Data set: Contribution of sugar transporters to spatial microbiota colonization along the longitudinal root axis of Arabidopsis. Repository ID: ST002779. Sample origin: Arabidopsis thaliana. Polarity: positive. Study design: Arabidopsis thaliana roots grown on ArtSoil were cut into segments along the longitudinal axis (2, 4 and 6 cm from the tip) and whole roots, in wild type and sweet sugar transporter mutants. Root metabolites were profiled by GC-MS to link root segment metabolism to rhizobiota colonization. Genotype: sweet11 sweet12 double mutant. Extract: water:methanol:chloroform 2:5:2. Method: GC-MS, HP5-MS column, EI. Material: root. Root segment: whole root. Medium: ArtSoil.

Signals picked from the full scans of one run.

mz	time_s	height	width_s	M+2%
141.1	760	1.0e5	2	10
218.1	760	6.6e4	2	10
131.1	760	5.2e4	2	-
117.1	760	5.0e4	2	-
202.1	760	4.8e4	2	-
100.0	760	4.6e4	2	-
258.1	760	4.3e4	2	-
74.1	760	3.9e4	2	-
133.1	760	3.7e4	2	-
159.0	760	3.6e4	2	9
213.1	760	2.5e4	2	-
217.1	769	2.7e4	2	12
103.0	769	2.6e4	2	-
173.1	771	1.6e5	2	6
156.1	771	1.0e5	2	-
155.1	771	7.7e4	2	-
131.0	771	2.8e4	2	-
157.1	771	2.7e4	2	-
73.1	772	8.5e4	5	-
268.1	774	4.5e4	2	13
199.1	774	1.5e5	1	5
116.1	774	3.1e4	2	-
128.1	774	3.4e4	1	-
277.2	775	2.9e4	2	-
84.1	778	6.2e4	2	-
156.1	778	4.6e4	2	8
217.1	782	1.2e5	2	10
204.1	782	1.1e5	2	9
73.1	782	1.0e5	2	-
333.2	782	3.2e4	1	14
260.1	783	4.1e4	2	10
221.1	784	3.5e4	2	14
147.1	795	3.6e5	2	10
73.1	795	3.1e5	2	-
227.1	795	2.3e5	1	15
203.1	795	1.8e5	1	-
319.1	795	1.4e5	2	14
204.1	795	7.9e4	2	-
216.1	795	4.1e4	1	-
133.0	795	3.5e4	2	-
